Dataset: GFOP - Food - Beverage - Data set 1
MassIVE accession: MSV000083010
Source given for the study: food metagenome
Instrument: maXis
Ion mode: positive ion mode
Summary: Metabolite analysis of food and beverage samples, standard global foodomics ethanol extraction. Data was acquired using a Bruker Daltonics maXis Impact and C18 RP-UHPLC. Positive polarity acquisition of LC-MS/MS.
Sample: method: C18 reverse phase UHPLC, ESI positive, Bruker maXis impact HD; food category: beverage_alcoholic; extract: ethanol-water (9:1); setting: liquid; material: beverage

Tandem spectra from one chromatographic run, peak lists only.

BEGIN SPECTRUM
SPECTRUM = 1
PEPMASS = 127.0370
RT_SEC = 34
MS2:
81.0327=100,109.0264=88,110.0324=15,97.0250=7,82.0358=6,69.0317=4
END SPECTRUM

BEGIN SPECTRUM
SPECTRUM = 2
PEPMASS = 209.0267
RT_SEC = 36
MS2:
109.0264=100,182.9945=60,201.0054=45,164.9832=42,84.9579=39,81.0323=27,154.9985=13,102.9676=10,136.9879=9,106.9801=9,
173.0098=9,110.0304=8,110.9745=7,124.9897=6,183.9971=5,164.0212=4,142.9991=4,157.0167=4,82.0365=3,128.9828=3,
146.9930=3,146.0069=3
END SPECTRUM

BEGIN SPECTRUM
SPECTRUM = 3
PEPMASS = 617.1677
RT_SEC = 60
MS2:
617.1678=100,540.0048=61,477.9861=26,558.0184=23,455.9884=19,475.9915=16,393.9718=13,413.9718=9,331.9523=9,457.9790=9,
415.9721=8,351.9585=7,347.0897=6,455.1179=6,293.0607=6,245.0480=4,289.9401=4,267.9422=4,311.9409=4,325.0885=4,
349.0855=4,391.9731=3,615.1789=3,287.9485=3,317.0650=3,371.9637=3,493.9991=3,496.0045=3
END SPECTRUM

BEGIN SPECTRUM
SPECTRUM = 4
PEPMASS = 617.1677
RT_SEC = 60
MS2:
617.1685=100,540.0047=68,558.0145=29,477.9892=27,393.9691=16,475.9930=11,413.9754=11,455.9824=10,415.9727=10,331.9528=9,
457.9820=6,351.9634=5,455.1174=5,269.9352=4,291.9390=4,289.9395=4,395.9647=4,274.9329=4,326.0912=4,345.1097=3,
287.9478=3,245.0481=3,411.9817=3,325.0838=3,268.9833=3,347.0938=3,293.0764=3,333.9474=3
END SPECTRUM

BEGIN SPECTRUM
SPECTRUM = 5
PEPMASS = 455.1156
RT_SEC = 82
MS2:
455.1145=100,293.0610=12,259.1161=4,365.0854=2,453.1339=2,437.1073=2
END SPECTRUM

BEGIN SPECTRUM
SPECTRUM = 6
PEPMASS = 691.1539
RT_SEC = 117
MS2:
383.0625=100,365.0521=28,384.0676=14,237.0274=11,691.1554=10,349.0912=10,219.0154=8,401.0739=7,366.0564=5,293.0354=4,
257.0089=4,289.0387=3
END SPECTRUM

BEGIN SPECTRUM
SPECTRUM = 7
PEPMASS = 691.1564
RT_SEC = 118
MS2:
383.0638=100,365.0510=39,384.0653=16,401.0796=10,219.0177=9,237.0256=8,691.1548=8,201.0041=6,349.0905=6,366.0562=6,
289.0381=6,385.0699=5,275.0198=5,293.0344=4,365.0987=4,263.0188=4,221.0108=4,347.0525=3,350.0899=3,271.0256=3
END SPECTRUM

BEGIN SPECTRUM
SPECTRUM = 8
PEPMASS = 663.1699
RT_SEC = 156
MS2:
343.0776=100,344.0808=16,340.0700=10
END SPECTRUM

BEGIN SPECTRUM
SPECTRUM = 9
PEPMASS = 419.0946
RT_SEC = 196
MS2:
419.0946=100,271.0573=10,401.0890=8,293.0651=5,147.0431=5,179.0706=4,127.0350=4
END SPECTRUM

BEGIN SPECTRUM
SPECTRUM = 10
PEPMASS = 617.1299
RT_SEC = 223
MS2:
421.0911=100,540.0050=57,422.0952=25,477.9838=23,558.0170=22,455.9863=14,403.0792=13,393.9680=12,475.9914=11,413.9727=10,
283.0580=10,385.0690=8,375.0815=8,284.0678=7,423.1011=7,419.0753=6,299.0539=6,415.9704=6,123.0425=5,357.0685=5,
351.9561=5,295.0534=5,331.9524=5,404.0824=4,153.0157=4,339.1025=4,125.9894=4,353.9562=4
END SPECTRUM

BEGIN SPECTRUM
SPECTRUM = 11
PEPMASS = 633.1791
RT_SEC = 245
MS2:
633.1784=100,303.0849=23,331.0979=11,476.1147=6,483.1091=5,304.0877=5,153.0157=5,377.0524=4,325.0699=4,395.0664=3,
359.0439=3,503.0858=2,487.1214=2,419.0636=2,177.0517=2,477.1163=2,401.0797=2,332.1013=2,85.0283=1,341.0320=1,
521.0963=1,378.0552=1,261.0504=1,252.0426=1,219.0171=1,360.0448=1,337.0547=1,316.0719=1
END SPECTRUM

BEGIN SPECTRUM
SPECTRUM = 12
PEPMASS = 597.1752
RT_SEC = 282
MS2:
597.1754=100,582.1511=36,456.1189=21,583.1558=16,123.0432=12,565.1506=11,472.1135=11,533.1202=10,474.1292=9,455.1129=8,
461.1194=7,475.1339=7,567.1254=6,487.1388=6,459.1072=6,457.1180=6,441.0938=6,564.1456=5,473.1190=5,581.1459=4,
427.1156=4,277.1743=4,459.1396=4,221.0773=4,413.0973=4,460.1078=3,595.1632=3,137.0571=3
END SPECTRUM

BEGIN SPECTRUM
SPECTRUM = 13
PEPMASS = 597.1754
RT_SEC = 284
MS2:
597.1750=100,582.1513=39,456.1187=29,123.0413=18,472.1140=17,487.1401=15,474.1317=14,461.1210=13,583.1567=12,455.1106=12,
441.0956=10,565.1488=9,475.1340=9,277.1742=8,457.1220=7,459.1045=7,564.1428=6,457.1012=6,581.1470=6,473.1179=6,
566.1525=5,533.1288=5,460.1123=5,427.1152=4,278.1778=4,443.1151=4,567.1234=4,459.1394=4
END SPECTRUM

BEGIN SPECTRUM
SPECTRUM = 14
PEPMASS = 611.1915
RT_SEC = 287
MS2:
611.1909=100,579.1646=44,567.1285=17,580.1680=16,470.1352=10,123.0421=7,596.1671=7,568.1324=6,489.1519=5,488.1457=4,
486.1307=4,581.1626=4,457.1268=3,455.1116=3,469.1276=3,456.1176=3,471.1390=3,473.1230=3,461.1225=3,597.1693=3,
501.1530=3,441.1312=3,569.1411=2,451.1168=2,490.1558=1
END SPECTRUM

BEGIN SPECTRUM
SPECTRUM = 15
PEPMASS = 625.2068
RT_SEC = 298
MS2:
622.0286=100,625.2064=35,623.0312=24,540.0054=12,593.1804=10,470.1338=6,137.0571=6,477.9871=5,594.1853=5,558.0161=4,
581.1447=4,610.1823=3
END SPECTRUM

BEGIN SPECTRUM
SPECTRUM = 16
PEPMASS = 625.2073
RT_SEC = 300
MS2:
622.0285=100,625.2070=63,623.0327=24,593.1804=17,540.0047=13,470.1354=12,137.0573=7,581.1436=7,594.1859=7,610.1840=6,
558.0175=5,477.9870=5,486.1290=5,441.1332=4,469.1275=4,501.1553=4,471.1385=4,455.9866=3
END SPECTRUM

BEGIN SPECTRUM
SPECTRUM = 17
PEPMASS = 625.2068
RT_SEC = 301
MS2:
625.2069=100,622.0287=90,593.1805=31,623.0320=22,470.1343=17,581.1434=12,594.1844=12,540.0056=12,137.0575=11,610.1833=10,
486.1297=8,469.1272=6,501.1548=6,471.1376=6,477.9881=5,441.1317=5,582.1459=5,558.0144=4,451.1177=4,611.1853=4,
455.1121=4,487.1349=3,393.9695=3,475.9933=3,595.1778=3,502.1570=3
END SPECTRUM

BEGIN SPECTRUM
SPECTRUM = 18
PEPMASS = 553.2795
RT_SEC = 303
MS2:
553.2795=100,341.1006=47,342.1037=10,355.1165=10,535.2689=6,399.1430=4,517.2586=3,394.1405=2,536.2712=2,356.1196=2,
395.1470=2,315.0844=2
END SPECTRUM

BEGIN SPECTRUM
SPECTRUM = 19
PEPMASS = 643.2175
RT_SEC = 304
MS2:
137.0575=100,625.2086=23,641.1893=19,459.1445=17,599.1901=16,461.1229=16,623.1579=15,473.1205=14,597.1768=14,465.1169=13,
475.1404=13,473.1523=11,457.1299=11,501.1533=10,519.1639=10,600.1902=10,626.1730=10,443.1120=10,325.1042=10,489.1517=9,
624.1614=9,503.1718=8,469.1270=8,474.1282=7,593.1834=7,460.1394=7,167.0697=6,123.0430=6
END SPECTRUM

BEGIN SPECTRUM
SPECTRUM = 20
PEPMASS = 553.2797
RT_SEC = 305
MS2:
553.2789=100,341.1004=43,355.1166=9,342.1037=9,535.2684=6,399.1420=4,517.2582=3,356.1188=2,536.2717=2,394.1405=2,
315.0847=2,395.1452=1
END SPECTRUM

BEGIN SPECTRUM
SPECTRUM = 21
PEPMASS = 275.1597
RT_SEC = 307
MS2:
123.0422=100,137.0573=66,133.0623=10,105.0684=9,107.0470=9,165.0886=8,124.0471=7,149.0563=6,151.0727=6,125.0573=5,
131.0473=5,138.0604=5,275.1614=3
END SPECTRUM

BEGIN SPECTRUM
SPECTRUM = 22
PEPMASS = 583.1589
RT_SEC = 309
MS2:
583.1586=100,568.1380=31,569.1395=12,519.1089=11,581.1443=7,550.1255=7,399.0869=7,137.0560=5,520.1115=4,551.1237=4,
123.0420=4,437.1209=3,315.0836=3,567.1266=3,445.0906=3,537.1188=2,431.0755=2,427.0750=2,461.1227=2,167.0704=2,
464.1399=2,331.0742=2,570.1509=2,329.0956=2,400.0876=2,465.1505=2,447.1118=1,535.0966=1
END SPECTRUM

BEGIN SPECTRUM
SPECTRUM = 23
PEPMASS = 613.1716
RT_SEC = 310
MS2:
613.1707=100,611.1914=79,598.1476=21,596.1660=21,597.1689=10,599.1521=9,549.1217=9,137.0568=7,581.1420=7,578.1576=5,
567.1301=5,167.0679=5,610.1440=5,580.1366=5,550.1229=5,547.1362=4,461.0872=4,583.1320=3,459.1085=3,479.1835=3,
582.1346=3,181.0495=3
END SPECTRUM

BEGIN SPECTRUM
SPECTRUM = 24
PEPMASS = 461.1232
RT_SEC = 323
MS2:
461.1222=100,446.0982=62,397.0699=29,428.0885=22,447.1015=17,445.0951=13,429.0998=12,372.0977=10,399.0831=9,398.0739=9,
371.0887=8,415.0812=7,385.0690=7,431.0755=7,417.1082=4,430.0964=4,427.0865=4
END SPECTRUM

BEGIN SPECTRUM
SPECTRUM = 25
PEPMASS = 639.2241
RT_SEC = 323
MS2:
639.2227=100,607.1957=34,484.1521=30,595.1600=21,137.0581=20,608.2016=16,624.1979=14,485.1525=11,500.1493=10,515.1681=8,
623.1962=7,483.1385=6,469.1271=6,455.1444=5,609.1342=5,596.1630=5,470.1346=4,505.2618=4,502.1588=4,471.1424=4,
516.1700=4,487.1674=3,486.1544=3,501.1488=3,451.1241=3,475.1269=3,454.0917=3,503.1745=3
END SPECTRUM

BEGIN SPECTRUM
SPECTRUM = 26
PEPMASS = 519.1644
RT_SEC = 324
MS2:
519.1644=100,504.1397=61,486.1312=25,505.1453=23,458.1356=13,471.1070=11,503.1324=9,443.1118=7,487.1315=7,455.1125=6,
489.1150=6,461.1213=6,459.1413=4,472.1078=3,490.1191=3,444.1157=3,506.1405=3
END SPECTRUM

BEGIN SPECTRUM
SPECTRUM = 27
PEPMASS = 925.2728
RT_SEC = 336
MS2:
925.2709=100,441.0960=7,597.1751=7,329.1012=3,785.2244=3,442.1056=3,786.2261=3,910.2546=3,598.1796=3,473.1239=3,
907.2620=2,911.2547=2,609.1790=2,908.2668=2,922.0197=2,137.0567=2,895.2275=2,923.2750=1,923.3220=1,599.1838=1,
893.2497=1,912.2543=1,787.2298=1,474.1248=1,775.2382=1,610.1754=1,443.0951=1,877.2136=1
END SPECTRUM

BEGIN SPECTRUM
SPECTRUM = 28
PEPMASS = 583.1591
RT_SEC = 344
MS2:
583.1591=100,568.1370=32,519.1068=12,569.1395=10,550.1246=7,399.0858=6,520.1115=5,581.1758=4,329.1010=3,581.1514=3,
445.0880=3,553.1171=3,551.1286=3,137.0576=2,570.1423=2,567.1263=2,447.1061=2,537.1152=2,538.1201=1,400.0911=1,
351.0788=1,521.1154=1,462.1216=1,463.1397=1,416.1439=1,566.1547=1,428.0852=1,525.1159=1
END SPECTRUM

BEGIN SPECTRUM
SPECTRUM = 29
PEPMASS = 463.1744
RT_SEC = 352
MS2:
463.1735=100,402.1441=15,448.1506=13,311.0870=10,461.1204=8,325.1050=7,326.1122=6,257.1506=6,433.1229=5,430.1419=5,
447.1509=5,449.1527=5,405.1338=4,297.1073=4,312.0977=4,137.0562=4,299.0938=3,403.1483=3,297.0714=3,181.0475=3,
283.0937=3,307.0985=2,308.0986=2
END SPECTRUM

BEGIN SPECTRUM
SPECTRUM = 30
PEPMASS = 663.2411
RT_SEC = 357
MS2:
455.1301=100,425.0835=25,456.1340=24,440.1068=23,441.1117=7,426.0878=6,457.1362=5
END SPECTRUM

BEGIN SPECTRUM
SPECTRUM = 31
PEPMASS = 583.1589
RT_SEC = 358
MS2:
583.1595=100,568.1349=31,519.1060=13,569.1385=11,550.1255=7,399.0828=6,563.3013=5,520.1108=4,369.1295=4,343.1168=4,
203.1777=3,551.1281=3,167.0676=3,445.0890=3,165.0519=3,147.1149=3,567.1254=2,570.1469=2,564.3032=2,342.1087=2,
537.1204=2,329.1010=2,400.0890=2,427.0830=1,553.1106=1,538.1202=1,545.2907=1,137.0582=1
END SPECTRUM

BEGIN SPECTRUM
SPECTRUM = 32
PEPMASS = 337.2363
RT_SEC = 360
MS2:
124.9982=100,184.0710=68,86.0953=36,98.9821=13,143.0096=7,166.0606=6,337.2336=5,104.1068=5,126.0015=4
END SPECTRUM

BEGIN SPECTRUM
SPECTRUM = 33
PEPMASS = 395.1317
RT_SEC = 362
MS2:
365.0624=100,366.0638=20,380.0877=10,165.9926=5,184.0018=5,147.9828=3,367.0665=3,350.0393=3
END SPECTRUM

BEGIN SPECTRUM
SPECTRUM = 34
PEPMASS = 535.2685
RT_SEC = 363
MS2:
341.1006=100,535.2687=82,342.1039=21,517.2582=16,518.2611=6,315.0850=5,310.0808=3
END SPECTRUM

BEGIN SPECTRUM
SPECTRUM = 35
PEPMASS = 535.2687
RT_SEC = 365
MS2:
341.1005=100,535.2686=45,342.1039=21,517.2573=9,315.0846=4,309.0742=4,518.2615=3,310.0811=3,326.0760=3
END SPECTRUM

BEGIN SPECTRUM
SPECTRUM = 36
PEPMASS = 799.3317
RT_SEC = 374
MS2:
425.1559=100,216.0733=77,426.1591=23,217.0789=15,397.1612=10,427.1627=4,597.1755=4
END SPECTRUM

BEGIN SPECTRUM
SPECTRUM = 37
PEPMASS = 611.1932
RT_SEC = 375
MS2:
611.1908=100,596.1672=32,597.1708=12,547.1384=7,578.1556=4,413.1002=3,579.1579=3,459.1016=2,548.1425=2,595.1574=2,
581.1413=2,598.1573=2,441.0935=2,565.1349=1,414.1099=1,582.1510=1,442.1050=1
END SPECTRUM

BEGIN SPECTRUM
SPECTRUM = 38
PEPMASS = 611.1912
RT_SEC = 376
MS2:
611.1905=100,596.1667=27,597.1707=10,547.1365=7,578.1580=4,581.1426=3,548.1428=3,598.1758=2,413.0998=2,595.1594=2,
579.1616=2,565.1508=1,459.1064=1,582.1475=1,414.1060=1,441.0957=1,566.1513=1,553.1499=1
END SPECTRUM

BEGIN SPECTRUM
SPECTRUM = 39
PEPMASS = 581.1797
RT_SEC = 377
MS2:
581.1807=100,568.1383=39,566.1519=31,341.1016=16,569.1367=14,517.1267=13,567.1685=13,519.1075=12,550.1290=9,548.1472=8,
383.0904=8,537.1160=7,137.0573=7,399.0859=7,165.0531=7,411.0885=7,342.1060=6,579.2931=6,567.1342=5,570.1385=5,
329.1021=5,393.1258=5,167.0678=5
END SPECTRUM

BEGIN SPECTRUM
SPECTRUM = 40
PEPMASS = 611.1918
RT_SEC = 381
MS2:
611.1915=100,596.1676=31,597.1721=11,547.1397=8,578.1575=5,413.1014=4,548.1418=3,581.1442=3,579.1600=2,595.1603=2,
565.1519=2,598.1766=2,459.1052=2,441.0962=2,460.1075=1,414.1026=1
END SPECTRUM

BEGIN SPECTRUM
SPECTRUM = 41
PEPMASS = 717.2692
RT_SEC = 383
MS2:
583.1600=100,461.1226=48,584.1645=39,123.0421=27,462.1280=16,473.1208=12,585.1664=8,443.1104=8,717.2682=7,607.2321=7,
568.1344=6,474.1275=6,608.2366=4,463.1284=4,447.1053=4,459.1078=3,595.2343=3
END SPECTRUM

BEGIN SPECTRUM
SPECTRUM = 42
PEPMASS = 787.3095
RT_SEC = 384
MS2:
787.3082=100,619.1575=37,620.1642=14,612.1941=10,634.1736=8,613.1933=8,633.1741=7,611.1924=7,621.1636=5,635.1796=3,
393.1322=2,614.1993=2,343.0822=2,785.3539=2,411.1788=2,785.2888=2,381.1479=2,137.0566=2
END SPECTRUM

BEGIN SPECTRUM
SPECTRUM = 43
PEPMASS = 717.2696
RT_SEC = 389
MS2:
583.1602=100,584.1642=40,461.1239=37,123.0420=28,462.1266=11,473.1206=7,568.1339=6,585.1616=6,607.2335=6,717.2732=5,
443.1128=5,459.1088=5,474.1249=4,411.1742=4,463.1256=4,569.1343=3,333.1972=3,447.1054=3,595.2434=3,429.0953=3
END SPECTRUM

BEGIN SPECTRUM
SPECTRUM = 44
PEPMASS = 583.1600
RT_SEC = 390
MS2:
583.1597=100,568.1366=27,581.1806=22,566.1571=14,519.1041=11,569.1304=8,550.1274=7,399.0931=5,137.0557=5,167.0680=4,
520.1126=4,315.0840=4,329.0972=4,445.0961=3,163.0715=3,567.1467=3,411.1822=3
END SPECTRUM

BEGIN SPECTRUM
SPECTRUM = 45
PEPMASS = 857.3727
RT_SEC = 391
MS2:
216.0735=100,469.1819=36,193.0836=31,409.1615=26,411.1768=15,470.1889=15,217.0776=11,410.1667=9,194.0891=3,412.1815=3
END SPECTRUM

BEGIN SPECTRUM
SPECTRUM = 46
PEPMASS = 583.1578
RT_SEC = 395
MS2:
583.1591=100,568.1367=28,519.1045=10,569.1375=10,581.1814=5,520.1102=5,399.0796=4,550.1273=4,567.1285=4,551.1339=4,
537.1147=3,317.1017=3,566.1634=2,570.1443=2,581.1421=2,329.0949=2,445.0956=2,316.0918=1,558.0157=1
END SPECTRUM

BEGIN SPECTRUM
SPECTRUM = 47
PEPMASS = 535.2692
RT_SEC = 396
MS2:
341.0999=100,535.2683=71,315.0831=27,342.1034=21,381.1320=15,517.2573=12,139.0379=6,518.2614=6,316.0865=4,327.0842=4,
519.2698=4,167.0685=4,382.1365=4,310.0843=4,326.0752=4,309.0739=3,355.1159=3
END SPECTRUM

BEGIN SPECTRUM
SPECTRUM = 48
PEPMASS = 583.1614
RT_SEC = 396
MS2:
583.1589=100,568.1359=36,519.1108=16,569.1396=11,581.1870=9,550.1223=8,399.0876=8,551.1334=7,520.1163=5,567.1379=3,
445.0950=3,566.1547=3,137.0549=3,167.0736=3,400.0940=3,329.0981=3,315.0883=3,151.0804=3,463.1397=3
END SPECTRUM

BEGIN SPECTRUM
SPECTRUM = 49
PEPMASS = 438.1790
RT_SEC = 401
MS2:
193.0833=100,216.0735=91,165.0880=19,133.0623=16,208.1068=16,201.0497=13,194.0867=10,217.0781=7,150.0651=6,105.0689=5,
161.0584=5,118.0391=5,176.0434=4,124.0493=3,135.0795=3,151.0736=3
END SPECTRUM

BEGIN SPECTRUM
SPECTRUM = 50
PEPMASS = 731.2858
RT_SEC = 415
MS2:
597.1756=100,598.1788=40,475.1382=40,193.0841=15,476.1437=14,123.0418=13,728.2563=12,137.0564=9,729.2623=9,599.1784=8,
477.1501=5,582.1495=5,473.1236=5,461.1200=5,583.1539=4,731.2828=3,194.0872=3,487.1446=3
END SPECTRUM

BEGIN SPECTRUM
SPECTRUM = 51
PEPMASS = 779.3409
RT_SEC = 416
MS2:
193.0835=100,453.1883=26,393.1668=23,194.0877=12,597.1724=8,454.1889=7,394.1649=7,371.1825=4,777.3343=4,598.1797=3,
137.0559=3
END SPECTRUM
